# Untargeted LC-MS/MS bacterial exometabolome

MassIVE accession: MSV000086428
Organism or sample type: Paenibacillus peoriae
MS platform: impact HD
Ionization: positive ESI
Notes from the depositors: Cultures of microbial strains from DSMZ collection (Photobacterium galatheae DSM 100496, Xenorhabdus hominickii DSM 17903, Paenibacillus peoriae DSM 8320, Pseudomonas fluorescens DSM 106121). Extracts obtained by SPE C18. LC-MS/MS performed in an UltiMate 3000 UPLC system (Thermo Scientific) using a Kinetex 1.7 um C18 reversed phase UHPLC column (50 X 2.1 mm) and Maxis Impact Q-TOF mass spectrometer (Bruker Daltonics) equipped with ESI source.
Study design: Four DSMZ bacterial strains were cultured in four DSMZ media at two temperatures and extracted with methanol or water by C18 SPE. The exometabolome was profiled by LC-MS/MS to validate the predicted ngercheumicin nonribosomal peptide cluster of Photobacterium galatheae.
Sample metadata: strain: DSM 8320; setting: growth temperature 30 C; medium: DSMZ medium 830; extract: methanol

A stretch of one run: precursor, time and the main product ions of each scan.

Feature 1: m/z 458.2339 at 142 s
+++, over 40%: 143.0823; 231.0898; 286.1270; 371.1703; 171.0453; 86.0492; 203.0762; 127.0485; 86.0127
++, 10 to 40%: 129.0640; 143.0457; 155.0481; 158.0628; 244.1068; 70.0141; 373.1676; 372.6697; 371.6714; 175.0883; 183.1205; 189.0584; 227.1155

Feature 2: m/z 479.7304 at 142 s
+++, over 40%: 244.1079; 136.0385
++, 10 to 40%: 129.0642; 70.0140; 400.1788; 127.0490; 245.1092; 120.0415; 86.0489; 383.1490; 353.1361; 155.0496; 227.1148; 171.0461; 147.0415; 469.2401; 130.0124; 227.0775; 143.0452; 187.0789; 343.1825; 197.1016

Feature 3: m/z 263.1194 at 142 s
+++, over 40%: 120.0410
++, 10 to 40%: 116.0300; 103.0107; 121.0449
+, up to 10%: 70.0134; 110.0299; 93.0234; 129.0630; 146.0625

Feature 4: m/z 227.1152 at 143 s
+++, over 40%: 227.1155; 86.0125; 114.0504; 153.1041; 170.0377; 114.0140
++, 10 to 40%: 136.0754; 86.0492; 199.1176; 158.0650; 70.0133; 67.9977; 143.0429; 125.0323; 181.1042; 124.0720; 154.0879; 71.9946; 168.0500
+, up to 10%: 182.0887; 137.0766; 156.0465

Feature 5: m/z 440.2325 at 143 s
+++, over 40%: 155.0478; 127.0480; 212.0771
++, 10 to 40%: 327.1528; 183.1202; 70.0140; 143.0452; 171.0458; 213.0961; 129.0648; 325.1738; 86.0485; 211.1198; 425.2047; 255.1241; 156.0500; 213.0632; 240.1492; 184.0798
+, up to 10%: 250.1320; 230.0901; 167.0500

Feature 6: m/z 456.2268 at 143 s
+++, over 40%: 286.1279; 227.1158; 143.0825; 371.1700; 171.0453
++, 10 to 40%: 371.6691; 155.0480; 143.0456; 86.0125; 86.0492; 127.0486; 70.0138; 244.1080; 228.1180; 231.0892; 183.1212; 129.0648; 175.0885; 189.0582; 454.2617; 268.1118; 245.0918

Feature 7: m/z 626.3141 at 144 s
+++, over 40%: 286.1221; 456.2027; 623.0325
++, 10 to 40%: 171.0454; 189.0587; 457.2053; 287.1252; 155.0476; 343.1485; 268.1105; 624.0339
+, up to 10%: 127.0478; 143.0824; 410.2303; 626.3160; 541.0063; 86.0129; 143.0450; 381.1670; 458.2064; 325.1357; 341.1696

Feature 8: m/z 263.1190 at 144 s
+++, over 40%: 120.0411
++, 10 to 40%: 116.0302; 103.0108
+, up to 10%: 121.0446; 70.0134; 93.0241; 84.0331; 110.0290

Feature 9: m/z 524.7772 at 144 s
+++, over 40%: 357.1642; 187.0787; 382.6965; 155.0487; 244.1074; 127.0473; 228.1124
++, 10 to 40%: 129.0647; 171.0451; 189.0593; 117.0614; 383.1977; 227.1146; 70.0129; 211.0833; 285.1373; 72.0296; 466.2341; 226.0972; 86.0491; 268.1111; 143.0830

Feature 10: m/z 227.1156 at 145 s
+++, over 40%: 227.1149; 86.0128; 86.0491; 153.1049; 114.0145; 136.0754; 114.0506; 67.9977; 181.1042; 170.0380
++, 10 to 40%: 124.0732; 125.0330; 199.1167; 70.0138; 126.0892; 111.0495; 163.0904; 71.9934; 143.0438; 96.0004
+, up to 10%: 209.1018; 137.0727

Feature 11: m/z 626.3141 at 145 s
+++, over 40%: 286.1223; 456.2027
++, 10 to 40%: 623.0324; 171.0457; 189.0591; 155.0477; 457.2065; 287.1253; 343.1476; 268.1114; 624.0347
+, up to 10%: 381.1672; 143.0825; 127.0488; 541.0054; 626.3191; 410.2324; 143.0458; 70.0136; 86.0131; 458.2113; 438.2266

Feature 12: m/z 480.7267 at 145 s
+++, over 40%: 86.0490; 131.0802; 299.1552; 242.1282; 129.0639; 136.0380
++, 10 to 40%: 227.1151; 266.1124; 171.0452; 415.1790; 155.0481; 300.1003; 186.0582; 225.1008; 439.1862; 86.0120; 418.1955; 215.0892; 208.0712; 120.0411; 232.1185; 156.0422
